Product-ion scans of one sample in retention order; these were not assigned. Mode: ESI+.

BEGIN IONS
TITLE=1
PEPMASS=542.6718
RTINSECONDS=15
174.895 22
176.893 3
196.875 13
198.874 3
212.848 100
214.845 14
292.819 5
310.833 5
330.773 6
348.780 6
END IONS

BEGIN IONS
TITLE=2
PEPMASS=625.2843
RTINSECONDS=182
477.992 5
540.005 13
558.016 5
622.029 100
623.032 26
END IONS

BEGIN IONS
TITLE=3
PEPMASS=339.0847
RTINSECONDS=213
95.049 3
101.026 3
107.049 4
109.066 3
122.059 5
123.044 4
124.076 9
136.077 37
137.084 4
148.077 4
152.069 3
164.071 100
165.080 8
166.084 5
176.004 3
182.083 11
192.102 3
193.084 4
219.156 5
220.132 3
237.085 4
303.087 4
304.191 3
305.190 4
321.167 4
337.130 4
337.164 5
339.085 7
END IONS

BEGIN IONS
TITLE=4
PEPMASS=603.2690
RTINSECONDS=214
227.060 22
245.070 37
246.074 3
263.081 54
264.085 6
281.091 4
415.164 100
416.168 20
417.168 4
433.174 5
END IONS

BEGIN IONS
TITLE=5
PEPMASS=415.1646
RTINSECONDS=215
153.024 3
189.044 5
209.049 19
210.056 3
227.060 67
228.063 9
245.070 100
246.073 11
263.080 83
264.083 8
415.163 6
END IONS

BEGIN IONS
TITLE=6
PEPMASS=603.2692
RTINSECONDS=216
227.060 24
245.070 40
246.075 5
263.081 69
264.086 6
281.092 4
415.164 100
416.168 20
417.169 4
419.168 4
433.172 6
END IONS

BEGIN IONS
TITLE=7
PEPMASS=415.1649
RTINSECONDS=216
130.085 5
135.048 5
137.098 5
171.032 5
179.064 4
193.094 4
197.080 4
209.048 22
209.077 7
227.060 55
228.067 11
245.070 100
246.073 15
254.144 4
260.153 4
263.080 83
264.083 8
265.097 6
267.120 6
281.086 7
287.155 4
293.115 4
325.075 5
326.078 4
339.060 6
343.089 10
369.061 5
387.079 9
413.176 5
413.251 13
415.167 5
END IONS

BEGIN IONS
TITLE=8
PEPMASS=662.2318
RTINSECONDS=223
249.092 3
267.102 21
268.106 4
295.097 100
296.101 20
313.108 11
END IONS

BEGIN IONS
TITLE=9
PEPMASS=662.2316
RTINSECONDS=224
249.091 4
267.103 21
268.106 4
295.097 100
296.101 21
297.103 3
313.108 10
END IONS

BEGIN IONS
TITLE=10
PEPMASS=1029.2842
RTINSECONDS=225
353.099 4
369.065 44
370.072 7
375.084 3
387.075 100
388.079 21
389.086 6
699.175 89
700.178 42
701.190 7
701.317 3
END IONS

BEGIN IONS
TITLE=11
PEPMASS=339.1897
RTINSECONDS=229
100.077 5
109.028 3
124.081 3
133.103 4
136.076 37
161.097 3
164.070 100
165.074 10
177.091 3
182.082 12
189.090 3
239.176 4
260.164 7
278.173 3
306.167 3
337.169 3
END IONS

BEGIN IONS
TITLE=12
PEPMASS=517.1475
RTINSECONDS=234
111.043 4
137.101 6
166.051 4
174.124 4
188.072 4
207.108 4
213.092 38
232.069 4
237.077 4
239.036 4
241.085 7
259.097 7
261.106 5
276.069 4
281.155 5
333.061 15
334.067 6
391.210 4
439.202 4
473.156 10
474.155 7
489.122 4
514.267 4
515.264 7
517.147 100
END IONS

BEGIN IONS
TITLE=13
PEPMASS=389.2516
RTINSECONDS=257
95.084 9
105.069 6
119.088 6
123.081 5
133.102 9
147.114 8
149.096 5
171.121 8
189.042 5
299.160 5
353.196 5
387.238 6
389.254 100
END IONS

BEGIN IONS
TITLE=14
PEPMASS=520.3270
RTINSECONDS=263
111.084 2
119.084 3
125.062 2
133.103 2
149.097 2
151.115 2
277.146 2
281.133 2
295.104 3
296.149 2
297.150 2
319.180 2
321.129 2
341.077 2
394.148 3
402.270 3
420.282 3
517.313 5
518.305 5
520.327 100
END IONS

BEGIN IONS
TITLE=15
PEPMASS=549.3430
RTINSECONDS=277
299.176 38
300.184 100
301.187 19
424.260 11
425.267 19
426.271 4
549.345 33
END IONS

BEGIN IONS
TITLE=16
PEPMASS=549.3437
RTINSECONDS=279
299.179 48
300.149 4
300.184 100
301.188 29
424.260 14
425.268 23
426.271 10
547.357 9
549.344 40
END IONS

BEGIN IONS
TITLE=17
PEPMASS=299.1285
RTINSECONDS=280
105.070 3
107.050 50
108.054 5
119.049 3
121.066 11
121.101 4
131.048 5
131.086 5
133.066 10
145.067 7
146.070 5
147.082 6
159.080 16
161.096 4
166.076 4
167.086 3
179.088 3
181.065 5
182.072 5
183.081 7
184.082 4
194.075 10
195.080 29
196.089 5
197.060 8
197.096 4
198.068 4
210.071 5
211.076 23
212.084 100
213.087 19
225.089 9
253.055 5
253.121 14
271.062 4
289.074 4
END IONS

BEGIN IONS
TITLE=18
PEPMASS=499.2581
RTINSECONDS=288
251.098 7
269.107 45
270.108 5
287.117 58
288.120 11
305.128 100
306.133 17
323.138 11
499.256 11
END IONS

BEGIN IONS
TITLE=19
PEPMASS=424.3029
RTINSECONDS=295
100.077 3
107.050 4
107.086 3
127.050 4
137.098 3
138.091 4
143.086 3
146.060 100
147.064 15
149.132 4
163.113 4
186.058 4
212.160 7
237.116 3
238.179 5
256.191 9
344.256 3
372.252 4
390.262 10
404.186 5
408.276 8
409.279 5
424.305 4
END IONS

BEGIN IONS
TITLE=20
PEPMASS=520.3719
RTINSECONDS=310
133.101 3
137.060 3
137.095 3
149.131 6
201.131 3
211.097 3
349.151 3
482.335 3
486.346 4
500.339 23
501.332 8
502.317 3
517.307 7
518.347 66
520.373 100
END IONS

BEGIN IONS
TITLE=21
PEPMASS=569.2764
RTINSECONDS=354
107.087 5
121.064 5
123.044 7
123.082 5
135.115 5
181.085 5
193.084 7
209.078 5
221.117 6
237.112 9
239.185 5
249.108 5
251.125 7
267.105 6
295.154 5
425.237 6
510.269 6
511.237 5
523.226 6
551.229 5
566.370 5
567.257 11
567.372 10
569.277 100
END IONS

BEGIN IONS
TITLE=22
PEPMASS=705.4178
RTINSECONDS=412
123.040 12
181.080 7
204.111 8
237.111 9
289.178 5
311.148 7
395.214 6
411.204 6
661.896 7
703.433 6
705.421 100
END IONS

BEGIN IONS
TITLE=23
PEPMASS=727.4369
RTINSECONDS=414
89.060 4
109.105 4
123.043 4
133.088 5
177.120 4
179.067 4
193.087 3
669.408 3
684.391 3
727.436 100
END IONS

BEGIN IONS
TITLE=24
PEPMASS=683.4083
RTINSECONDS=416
147.082 4
247.205 4
309.165 4
381.192 4
383.158 6
681.402 10
681.448 7
683.410 100
END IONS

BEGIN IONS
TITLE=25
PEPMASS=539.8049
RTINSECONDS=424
119.085 3
123.042 6
195.101 3
209.078 3
223.097 3
227.060 3
251.126 3
290.694 3
295.152 5
320.154 3
339.186 3
356.187 3
363.192 4
395.735 4
396.223 3
409.737 3
410.719 3
412.723 4
413.223 3
414.231 3
417.711 3
420.226 8
423.261 4
461.245 3
469.266 7
469.767 4
476.785 3
482.269 3
517.812 5
525.804 10
526.306 7
526.819 3
537.256 4
537.335 5
537.395 6
539.805 100
END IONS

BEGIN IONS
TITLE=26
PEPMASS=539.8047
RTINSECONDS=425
123.042 8
123.083 5
157.014 6
165.088 5
177.088 9
193.078 6
235.132 9
267.119 7
279.116 5
293.155 7
309.128 5
311.180 6
345.237 5
363.191 7
423.242 6
427.756 7
469.263 14
474.266 6
525.810 26
526.309 12
537.320 8
537.365 6
539.802 100
END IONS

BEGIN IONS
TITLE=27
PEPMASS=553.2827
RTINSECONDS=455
123.038 4
135.082 3
151.039 3
159.119 3
175.032 4
181.082 3
195.098 5
197.080 5
209.078 6
211.086 3
237.110 4
251.122 4
281.138 4
295.150 4
351.211 3
462.238 7
491.260 4
493.277 3
495.341 3
507.290 3
525.285 4
535.268 17
536.275 6
550.365 3
550.624 3
551.265 22
551.367 12
553.280 100
END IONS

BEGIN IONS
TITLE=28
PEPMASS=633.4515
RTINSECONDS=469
97.068 5
181.084 5
195.101 8
197.079 5
353.235 8
631.405 6
631.460 15
633.453 100
END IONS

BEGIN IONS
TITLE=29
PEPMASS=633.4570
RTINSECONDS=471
247.097 5
297.133 5
329.158 6
351.183 9
359.171 4
405.251 4
539.248 4
584.236 5
630.435 7
631.332 6
631.458 18
633.452 100
END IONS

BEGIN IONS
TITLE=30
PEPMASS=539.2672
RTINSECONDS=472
89.059 1
123.044 1
152.044 1
153.052 1
195.099 1
209.080 2
237.111 2
253.141 1
294.155 1
295.155 2
325.157 1
452.223 1
466.240 1
478.333 1
480.251 3
481.261 2
481.299 1
495.267 2
510.229 1
536.387 1
537.253 1
537.359 1
537.385 2
539.265 100
END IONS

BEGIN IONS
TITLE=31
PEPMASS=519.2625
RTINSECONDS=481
163.148 2
189.092 2
195.098 2
251.053 3
251.133 3
289.143 2
295.157 2
307.114 5
308.110 2
329.153 2
363.172 9
449.266 2
462.240 2
493.258 3
517.311 2
517.379 2
519.262 100
END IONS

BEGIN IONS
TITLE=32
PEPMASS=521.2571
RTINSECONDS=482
193.085 2
433.230 2
449.273 2
462.243 5
463.242 2
493.267 2
494.267 2
519.262 44
521.255 100
END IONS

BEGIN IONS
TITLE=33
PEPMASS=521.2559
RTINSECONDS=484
211.094 2
263.125 2
273.149 1
291.086 2
433.235 2
449.272 3
451.286 2
461.234 2
462.244 8
463.248 4
478.238 2
493.267 3
494.258 1
519.263 43
519.403 2
521.256 100
END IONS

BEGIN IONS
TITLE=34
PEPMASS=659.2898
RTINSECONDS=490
121.101 6
123.046 6
181.083 9
193.087 5
311.146 9
657.310 6
657.432 5
659.289 100
END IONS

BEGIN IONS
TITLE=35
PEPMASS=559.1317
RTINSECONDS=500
123.040 15
124.046 4
137.055 7
139.074 4
163.075 3
165.055 5
180.110 5
181.084 5
183.066 3
191.068 3
195.100 4
197.075 4
223.094 3
225.060 5
237.112 6
251.125 4
253.140 4
267.131 4
269.135 3
287.006 4
293.177 3
300.058 4
301.060 6
301.210 6
309.169 4
311.150 3
349.151 4
351.179 3
367.176 4
409.227 5
501.293 3
557.310 4
559.132 100
END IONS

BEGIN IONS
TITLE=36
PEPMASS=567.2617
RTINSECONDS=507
123.043 5
137.057 10
163.076 10
181.083 6
184.889 6
193.085 6
195.098 15
237.111 7
265.108 5
280.945 5
282.279 6
295.153 7
310.319 11
311.150 6
311.316 6
323.150 12
325.166 5
452.233 10
454.237 7
477.257 5
479.273 6
494.240 8
503.236 11
505.264 25
506.273 8
507.238 10
523.267 14
524.273 6
537.228 5
539.272 16
565.246 38
565.413 6
567.264 100
END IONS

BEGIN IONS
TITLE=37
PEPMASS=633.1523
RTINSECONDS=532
123.041 15
181.083 10
195.101 7
207.101 8
211.096 7
237.106 14
251.128 10
255.121 7
266.108 6
271.114 9
293.136 9
295.151 6
301.057 6
307.148 6
309.133 6
311.148 8
337.177 6
345.155 6
355.072 11
357.065 11
369.192 6
385.185 6
434.266 6
501.388 6
631.402 7
631.536 6
633.151 100
END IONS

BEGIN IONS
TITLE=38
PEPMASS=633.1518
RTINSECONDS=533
123.042 3
137.057 3
137.097 2
181.083 6
191.098 2
193.089 3
195.100 4
211.093 2
225.067 4
237.114 4
251.126 3
253.135 2
255.122 6
269.138 2
271.116 3
285.013 2
295.148 3
297.165 2
299.059 3
300.065 4
301.053 3
309.157 2
323.145 3
329.156 3
357.071 5
358.068 2
361.026 4
365.157 2
369.192 3
630.488 2
631.293 2
631.447 2
633.150 100
END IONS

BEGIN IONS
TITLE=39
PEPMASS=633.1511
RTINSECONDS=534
123.041 4
137.062 3
181.086 3
183.059 2
193.091 2
197.080 3
209.082 4
211.092 2
223.062 4
224.062 3
225.064 2
235.134 2
237.112 4
251.132 2
269.140 3
277.178 2
281.138 2
285.010 2
287.012 2
293.198 2
295.153 2
296.152 2
299.067 2
311.148 2
325.164 3
351.174 2
355.083 2
355.173 2
356.068 3
357.068 5
359.065 2
360.028 2
372.100 2
631.380 3
631.423 5
633.149 100
END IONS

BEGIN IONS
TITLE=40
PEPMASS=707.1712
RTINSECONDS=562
116.078 2
123.041 2
135.078 2
137.061 2
165.054 2
167.067 2
191.071 2
195.098 3
197.082 3
207.104 2
209.074 2
221.120 2
223.066 5
237.115 3
239.086 2
251.124 3
255.122 3
265.103 2
267.114 2
269.135 2
271.119 2
301.053 2
311.147 4
346.792 2
351.179 2
355.066 3
356.069 4
357.074 7
371.175 2
391.199 2
407.203 2
415.188 2
703.540 2
705.367 3
705.468 2
707.169 100
END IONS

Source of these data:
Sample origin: Ceratotherium simum simum
Mass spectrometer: maXis
Preparation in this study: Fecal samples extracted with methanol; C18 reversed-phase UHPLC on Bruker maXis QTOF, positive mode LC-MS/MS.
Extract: methanol
Method: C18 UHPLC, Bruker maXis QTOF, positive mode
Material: feces
Dataset: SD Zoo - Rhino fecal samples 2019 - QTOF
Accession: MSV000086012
